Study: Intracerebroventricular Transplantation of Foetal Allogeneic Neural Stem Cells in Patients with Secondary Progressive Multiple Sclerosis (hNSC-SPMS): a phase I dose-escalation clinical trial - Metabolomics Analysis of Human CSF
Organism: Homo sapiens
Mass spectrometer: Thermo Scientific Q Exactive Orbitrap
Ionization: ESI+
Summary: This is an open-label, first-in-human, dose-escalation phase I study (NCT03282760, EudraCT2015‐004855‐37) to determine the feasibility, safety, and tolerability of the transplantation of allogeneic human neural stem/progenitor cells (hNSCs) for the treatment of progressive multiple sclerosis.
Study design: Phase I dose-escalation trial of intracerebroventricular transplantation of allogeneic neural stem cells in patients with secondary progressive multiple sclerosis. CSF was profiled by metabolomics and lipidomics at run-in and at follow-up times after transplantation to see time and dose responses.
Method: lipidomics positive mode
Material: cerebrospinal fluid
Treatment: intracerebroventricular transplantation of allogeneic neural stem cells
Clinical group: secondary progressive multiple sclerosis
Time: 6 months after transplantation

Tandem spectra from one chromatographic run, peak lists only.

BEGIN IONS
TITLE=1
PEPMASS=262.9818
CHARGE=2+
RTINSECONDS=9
51.0624 21
51.4730 19
52.8317 19
65.4843 22
69.4902 24
71.4884 23
86.8542 25
104.9927 78
108.5843 22
119.0190 59
127.6240 21
137.0296 55
139.6554 20
161.0295 35
161.0658 100
169.2072 22
179.0766 76
END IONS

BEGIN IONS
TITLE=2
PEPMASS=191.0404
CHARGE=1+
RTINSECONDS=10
62.9826 3
167.0556 1
173.0297 15
191.0402 100
END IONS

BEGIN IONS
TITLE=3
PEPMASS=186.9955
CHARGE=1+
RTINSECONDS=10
104.9927 100
END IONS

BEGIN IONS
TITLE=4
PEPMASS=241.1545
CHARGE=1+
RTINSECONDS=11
62.9826 17
80.9484 5
82.9456 7
98.9196 13
134.9968 2
146.9917 2
223.0635 4
225.0426 7
241.1545 100
END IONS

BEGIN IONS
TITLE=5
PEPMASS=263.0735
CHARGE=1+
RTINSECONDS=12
61.9386 3
62.9826 52
80.9485 23
82.9457 31
98.9195 100
104.9927 7
120.9667 4
150.0732 4
203.0524 45
263.0735 44
END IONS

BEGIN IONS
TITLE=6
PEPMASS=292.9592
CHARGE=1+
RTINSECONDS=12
80.9486 3
82.9459 2
128.9536 100
160.1337 4
END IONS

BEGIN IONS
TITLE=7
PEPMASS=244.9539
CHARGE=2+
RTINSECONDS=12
80.9485 100
104.9927 61
162.9507 2
186.9951 2
END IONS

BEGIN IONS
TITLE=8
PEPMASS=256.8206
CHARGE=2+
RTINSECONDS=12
80.9485 100
82.9456 32
138.9065 6
140.9034 6
198.8618 2
END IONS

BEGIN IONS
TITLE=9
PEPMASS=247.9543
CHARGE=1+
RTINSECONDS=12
59.9835 3
80.9487 4
82.9456 100
104.9491 4
104.9928 44
105.9960 29
117.8564 3
188.0004 4
201.0849 4
END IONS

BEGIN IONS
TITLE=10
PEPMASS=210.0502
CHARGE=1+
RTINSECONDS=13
62.9234 13
89.9707 14
104.9727 15
116.9161 16
117.9350 20
144.0811 16
152.0318 24
206.1452 16
210.0506 100
END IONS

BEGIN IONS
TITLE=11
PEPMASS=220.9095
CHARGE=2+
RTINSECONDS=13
80.9485 100
104.9927 9
END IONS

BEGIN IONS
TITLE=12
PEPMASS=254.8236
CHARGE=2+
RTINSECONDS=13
80.9485 100
104.9927 2
138.9065 9
END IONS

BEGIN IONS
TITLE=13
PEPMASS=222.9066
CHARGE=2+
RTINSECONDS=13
80.9485 98
82.9456 100
104.9927 21
140.9033 2
164.9204 2
225.0428 9
END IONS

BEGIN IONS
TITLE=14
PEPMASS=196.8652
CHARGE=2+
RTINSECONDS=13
80.9485 100
END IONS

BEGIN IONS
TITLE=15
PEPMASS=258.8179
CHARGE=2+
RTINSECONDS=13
80.9485 100
82.9456 99
138.9067 2
140.9036 9
142.9006 3
154.9693 7
END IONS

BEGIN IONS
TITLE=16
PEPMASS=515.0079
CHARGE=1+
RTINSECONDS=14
80.9487 4
104.9927 83
128.9536 22
186.9953 100
268.9982 40
END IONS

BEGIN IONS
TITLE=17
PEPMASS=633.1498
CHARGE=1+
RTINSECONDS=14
60.0677 6
62.9827 6
80.9486 46
82.9456 33
96.9228 9
104.9927 92
128.9536 100
167.0197 8
186.9950 79
244.9536 77
246.9509 63
251.2639 7
260.0191 8
268.9984 56
292.9592 14
449.1765 8
591.5073 9
605.4767 10
633.1456 27
END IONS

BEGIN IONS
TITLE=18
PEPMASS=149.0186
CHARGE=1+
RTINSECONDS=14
62.9825 100
63.9252 6
66.9738 6
149.0225 31
END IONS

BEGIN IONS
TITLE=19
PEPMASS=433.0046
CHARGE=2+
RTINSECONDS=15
80.9485 9
82.9456 4
104.9927 100
128.9536 9
186.9953 59
198.8617 2
268.9984 6
END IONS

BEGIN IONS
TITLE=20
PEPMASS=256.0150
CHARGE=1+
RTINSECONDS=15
210.9827 1
256.0149 100
END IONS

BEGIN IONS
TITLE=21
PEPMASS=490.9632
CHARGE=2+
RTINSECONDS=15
80.9485 100
82.9456 21
104.9927 97
128.9537 26
138.9063 12
140.9035 7
146.0503 2
162.9507 8
186.9953 74
196.8652 11
198.8622 17
200.8591 5
244.9541 40
254.8231 5
256.8207 11
258.8173 5
268.9981 24
END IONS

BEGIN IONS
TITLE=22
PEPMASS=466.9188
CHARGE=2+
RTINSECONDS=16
80.9485 100
104.9927 95
128.9537 18
162.9505 13
186.9953 40
220.9083 8
244.9538 63
268.9984 10
END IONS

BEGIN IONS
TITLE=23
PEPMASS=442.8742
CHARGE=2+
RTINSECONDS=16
80.9485 100
104.9927 55
128.9536 11
162.9509 9
186.9954 16
220.9096 20
244.9538 31
END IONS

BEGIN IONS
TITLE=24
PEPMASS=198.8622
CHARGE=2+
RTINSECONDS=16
80.9485 100
82.9456 50
END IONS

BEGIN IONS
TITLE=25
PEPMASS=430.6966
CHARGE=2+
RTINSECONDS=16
80.9485 100
82.9455 17
135.0027 2
138.9064 13
140.9037 5
196.8652 16
198.8623 14
254.8235 8
256.8206 8
END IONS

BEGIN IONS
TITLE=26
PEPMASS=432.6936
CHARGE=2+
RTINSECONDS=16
80.9485 96
82.9456 38
104.9927 100
128.9534 8
138.9064 10
140.9034 11
186.9953 63
196.8651 9
198.8620 18
200.8593 5
256.8204 12
258.8181 3
268.9979 6
END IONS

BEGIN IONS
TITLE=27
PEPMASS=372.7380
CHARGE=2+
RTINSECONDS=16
80.9485 100
82.9455 20
91.0580 7
138.9065 20
140.9034 10
196.8651 14
198.8619 13
256.8209 3
END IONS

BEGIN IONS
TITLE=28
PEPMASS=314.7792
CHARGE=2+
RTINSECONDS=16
80.9485 100
82.9456 24
138.9065 5
140.9034 5
196.8653 3
198.8623 5
END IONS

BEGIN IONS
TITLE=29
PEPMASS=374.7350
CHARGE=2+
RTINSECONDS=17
80.9485 100
82.9455 48
128.9537 11
138.9066 17
140.9035 18
142.9009 3
196.8647 6
198.8618 20
200.8586 6
256.8199 3
END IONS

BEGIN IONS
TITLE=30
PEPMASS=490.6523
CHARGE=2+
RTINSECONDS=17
80.9485 100
82.9457 17
104.9927 87
128.9535 15
138.9064 13
140.9037 10
162.9510 5
186.9953 57
196.8656 11
198.8623 17
200.8595 3
244.9541 35
254.8238 4
256.8206 14
258.8170 4
268.9974 18
END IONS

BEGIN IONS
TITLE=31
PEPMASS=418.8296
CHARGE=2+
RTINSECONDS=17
80.9486 100
104.9927 29
128.9537 5
138.9063 7
162.9508 5
186.9959 2
196.8651 8
220.9096 23
244.9538 10
END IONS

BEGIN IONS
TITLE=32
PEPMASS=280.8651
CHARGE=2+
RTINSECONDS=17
80.9486 100
82.9456 47
104.9927 16
140.9037 2
164.9206 2
299.0606 2
END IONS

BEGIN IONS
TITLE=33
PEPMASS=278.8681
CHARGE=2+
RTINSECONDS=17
80.9485 100
104.9927 10
138.9066 5
END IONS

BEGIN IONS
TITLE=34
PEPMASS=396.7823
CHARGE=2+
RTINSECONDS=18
80.9485 100
82.9456 30
104.9926 10
138.9066 13
140.9037 7
196.8646 6
198.8621 11
220.9097 16
222.9064 9
256.8208 2
END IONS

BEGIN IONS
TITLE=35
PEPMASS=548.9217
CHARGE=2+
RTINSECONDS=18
78.4162 2
80.9485 100
82.9456 6
92.1556 3
104.9927 94
107.5142 2
108.9179 2
128.9536 36
138.9068 4
140.9043 3
143.3768 2
162.9510 12
182.8681 2
186.9954 63
196.8648 13
198.8620 14
220.9092 7
244.9539 85
254.8227 3
256.8203 11
258.8171 3
266.0441 2
268.9988 21
306.6038 2
368.7467 2
END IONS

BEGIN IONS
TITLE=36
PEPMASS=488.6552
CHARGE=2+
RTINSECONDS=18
62.9827 4
80.9485 100
82.9456 13
92.1560 5
116.1175 4
135.0027 6
138.9062 24
140.9037 6
191.0181 3
196.8653 35
198.8625 21
201.2253 3
254.8237 25
256.7103 4
256.8211 14
END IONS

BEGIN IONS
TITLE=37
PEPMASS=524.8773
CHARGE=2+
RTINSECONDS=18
61.2945 2
80.9485 100
96.9419 3
104.9927 88
106.0788 3
128.9538 29
162.9507 15
186.9955 44
190.4817 3
220.9094 19
239.7691 3
244.9540 79
268.9985 8
552.0145 4
END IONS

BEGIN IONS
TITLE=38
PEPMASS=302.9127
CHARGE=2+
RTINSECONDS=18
80.9485 100
104.9927 52
128.9536 33
162.9508 4
186.9956 2
220.9097 2
244.9536 2
END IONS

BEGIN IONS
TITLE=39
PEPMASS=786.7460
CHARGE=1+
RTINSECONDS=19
62.9828 37
80.9487 79
82.9457 50
96.9225 80
104.9928 96
128.9539 79
222.9064 48
244.9530 100
246.9507 87
260.9276 57
268.9963 51
466.0213 44
476.1681 45
END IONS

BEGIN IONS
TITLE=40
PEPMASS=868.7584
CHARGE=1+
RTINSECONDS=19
61.8998 27
80.9487 81
104.9930 59
128.9534 78
191.0405 36
238.9613 34
244.9543 100
246.9510 47
268.9953 38
402.1751 37
788.2531 44
END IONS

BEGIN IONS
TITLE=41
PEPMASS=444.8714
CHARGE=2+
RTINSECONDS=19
80.9485 100
82.9456 54
91.0580 6
96.9222 4
104.9927 99
128.9536 26
129.1207 2
162.9506 10
164.9484 3
167.0557 3
186.9954 23
198.8620 3
213.8445 2
220.9095 8
222.9066 17
244.9537 33
246.9504 16
359.0286 4
END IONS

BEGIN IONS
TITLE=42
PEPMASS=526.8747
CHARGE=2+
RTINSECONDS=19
51.0831 3
61.4215 3
80.9486 77
82.9456 38
99.9548 3
104.9927 100
128.9536 69
129.4371 3
162.9511 8
186.9952 43
199.0159 3
207.9162 4
220.9099 5
221.3390 3
222.9076 15
244.9539 52
246.9507 27
268.9982 11
382.0560 3
END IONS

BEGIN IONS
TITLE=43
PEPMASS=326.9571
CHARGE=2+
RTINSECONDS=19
62.9825 4
80.9486 93
92.1562 2
104.9927 100
128.9536 59
162.9508 10
163.0339 7
186.9951 11
244.9540 9
282.5595 2
335.3651 2
END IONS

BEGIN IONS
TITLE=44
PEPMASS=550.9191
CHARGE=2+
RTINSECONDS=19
62.9826 2
67.4979 3
68.3458 3
71.0160 3
80.9485 39
82.9455 40
104.9927 100
105.8121 3
128.9536 82
162.9509 5
164.9476 5
186.9954 72
198.8629 4
222.9064 6
244.9537 42
246.9509 43
268.9990 22
292.9611 4
END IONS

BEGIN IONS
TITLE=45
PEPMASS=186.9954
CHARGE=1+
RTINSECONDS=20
104.9927 100
END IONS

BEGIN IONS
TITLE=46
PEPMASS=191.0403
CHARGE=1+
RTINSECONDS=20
62.9826 2
167.0553 1
173.0297 14
191.0402 100
END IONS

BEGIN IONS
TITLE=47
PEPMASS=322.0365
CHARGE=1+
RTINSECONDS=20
80.9484 3
104.9929 4
158.0301 100
240.0331 4
END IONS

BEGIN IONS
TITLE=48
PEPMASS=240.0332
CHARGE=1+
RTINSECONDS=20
80.9486 8
82.9455 4
158.0301 100
END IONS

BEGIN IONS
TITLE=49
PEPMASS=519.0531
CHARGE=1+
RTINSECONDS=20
62.9826 8
96.9223 14
128.9536 17
130.8668 5
132.1402 5
144.9272 7
191.0399 100
191.0765 16
213.0226 7
231.0327 11
252.8772 5
295.0260 24
443.0309 5
509.1509 5
END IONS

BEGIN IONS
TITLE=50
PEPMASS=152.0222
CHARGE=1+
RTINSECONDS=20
57.9814 68
59.0284 70
92.0659 96
133.9710 100
END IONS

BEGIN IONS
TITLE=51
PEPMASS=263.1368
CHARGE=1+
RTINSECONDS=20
62.9826 30
80.9486 6
82.9454 4
96.9223 3
98.9195 100
104.9925 7
120.9663 4
203.0527 9
263.1359 7
END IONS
